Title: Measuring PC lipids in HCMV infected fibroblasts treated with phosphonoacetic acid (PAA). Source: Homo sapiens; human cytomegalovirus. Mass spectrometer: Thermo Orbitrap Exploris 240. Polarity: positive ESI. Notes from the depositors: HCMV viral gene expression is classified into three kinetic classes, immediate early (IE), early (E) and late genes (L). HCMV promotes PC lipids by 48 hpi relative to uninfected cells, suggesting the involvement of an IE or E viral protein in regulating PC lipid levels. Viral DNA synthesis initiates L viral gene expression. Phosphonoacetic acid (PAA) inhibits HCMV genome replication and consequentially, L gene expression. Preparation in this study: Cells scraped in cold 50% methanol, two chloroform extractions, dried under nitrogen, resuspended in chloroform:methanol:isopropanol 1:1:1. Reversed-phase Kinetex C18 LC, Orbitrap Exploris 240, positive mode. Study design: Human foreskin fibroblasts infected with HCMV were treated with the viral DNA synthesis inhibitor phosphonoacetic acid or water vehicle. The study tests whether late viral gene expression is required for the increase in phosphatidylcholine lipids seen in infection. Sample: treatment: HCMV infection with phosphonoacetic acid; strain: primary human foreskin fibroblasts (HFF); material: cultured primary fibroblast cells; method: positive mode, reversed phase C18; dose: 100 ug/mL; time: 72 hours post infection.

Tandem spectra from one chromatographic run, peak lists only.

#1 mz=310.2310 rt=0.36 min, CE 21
310.230 100
207.186 52
125.107 23
256.171 23
55.985 22
303.957 21
156.924 21
92.942 19

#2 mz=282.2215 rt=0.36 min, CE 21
282.222 100
90.977 32
142.017 20
55.013 18

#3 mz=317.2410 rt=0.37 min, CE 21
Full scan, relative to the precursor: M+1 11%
102.128 100
77.941 22
106.099 22

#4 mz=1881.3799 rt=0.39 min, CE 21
169.782 100
476.211 99
478.796 97
200.982 96
486.941 93
303.192 82

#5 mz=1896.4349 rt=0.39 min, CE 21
956.813 100
158.107 90
894.933 87
984.013 87
165.945 81

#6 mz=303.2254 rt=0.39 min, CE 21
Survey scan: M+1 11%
102.128 100
232.909 22
237.184 21
91.886 20

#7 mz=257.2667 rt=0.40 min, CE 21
257.267 100
123.942 8
224.122 7

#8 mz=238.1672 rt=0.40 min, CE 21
238.167 100
203.085 35
132.089 21
131.086 20
181.911 7
131.949 7
80.032 7
129.135 6
77.969 6
109.891 6
157.914 6
59.973 6

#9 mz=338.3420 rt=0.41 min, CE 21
338.341 100
82.419 13
130.185 12
212.734 11
74.274 11
121.569 11
98.765 11
162.586 11
115.354 11
53.533 11
164.269 10
51.102 10
53.881 10
278.861 10

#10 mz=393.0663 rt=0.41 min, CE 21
149.023 100
315.102 45
281.706 39
240.779 37

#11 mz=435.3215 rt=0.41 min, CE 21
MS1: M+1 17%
109.799 100
103.889 96
125.953 93
341.884 93
80.746 89
89.426 88
133.205 87
102.214 78
53.854 78
52.803 75

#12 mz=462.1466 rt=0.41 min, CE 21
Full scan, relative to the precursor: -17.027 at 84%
361.987 100
77.075 90
353.794 89
75.090 87
393.453 83
321.747 80
73.062 77

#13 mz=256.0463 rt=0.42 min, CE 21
256.046 100
194.009 68
203.086 68
114.132 10
225.005 9
50.031 8

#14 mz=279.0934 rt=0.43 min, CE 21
149.023 100
279.092 67
167.033 20
57.070 19
251.071 12

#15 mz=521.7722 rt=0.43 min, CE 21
199.115 100
283.026 86
148.851 82
394.091 76
61.923 72

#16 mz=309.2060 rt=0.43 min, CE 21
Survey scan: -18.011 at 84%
203.085 100
309.206 28
78.032 12
169.151 11
209.854 11

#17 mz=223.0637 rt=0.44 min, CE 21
223.063 100
203.086 90
149.023 37
82.943 19

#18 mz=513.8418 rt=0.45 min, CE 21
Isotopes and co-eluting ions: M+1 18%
408.788 100
363.791 38
296.098 36
62.095 33
377.919 33
302.067 32
73.070 29

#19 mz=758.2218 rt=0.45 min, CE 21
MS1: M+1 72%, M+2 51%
758.222 100
299.062 26
281.051 18
415.036 15
203.085 15
429.088 14
359.029 14
355.069 10
149.045 9
503.107 8
341.017 7
221.085 6
239.096 5
225.043 3

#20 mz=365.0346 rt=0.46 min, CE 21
76.204 100
104.530 98
323.994 97
104.535 95
105.071 94
135.583 93
149.197 93
103.403 92
57.431 80

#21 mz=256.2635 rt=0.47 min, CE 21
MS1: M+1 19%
256.263 100
194.009 10
203.085 8
169.083 1
97.932 1
78.068 1
244.218 1

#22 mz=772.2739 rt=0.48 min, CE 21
772.273 100
565.909 84
292.073 83
624.827 79
109.055 73
394.124 72
747.575 68

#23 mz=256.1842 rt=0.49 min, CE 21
256.184 100
194.010 12
203.086 10

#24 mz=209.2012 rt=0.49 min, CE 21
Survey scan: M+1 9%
209.201 100
169.195 2
71.072 2
114.912 2
182.806 2

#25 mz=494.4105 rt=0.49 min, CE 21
54.370 100
102.273 96
119.948 94
52.621 91
338.883 88
103.760 86
79.443 85
109.094 81
57.296 80

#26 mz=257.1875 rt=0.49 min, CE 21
257.187 100
195.013 12
145.186 11
189.085 11

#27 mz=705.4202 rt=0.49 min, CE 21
203.085 100
201.196 19
325.992 18
425.187 17

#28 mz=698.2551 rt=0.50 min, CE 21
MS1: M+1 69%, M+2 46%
698.254 100
295.104 36
239.095 30
369.121 30
299.061 22
225.044 20
221.084 20
507.675 17
140.143 15
140.962 15
281.051 14
172.811 13

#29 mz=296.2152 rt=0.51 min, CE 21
296.216 100
207.185 56
203.085 51
125.107 24
90.977 18
150.116 7
198.979 7
136.853 6
133.120 6

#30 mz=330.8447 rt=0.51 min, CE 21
52.639 100
231.602 98
157.311 95
232.443 94
54.153 93
248.979 92
230.537 87
56.841 79
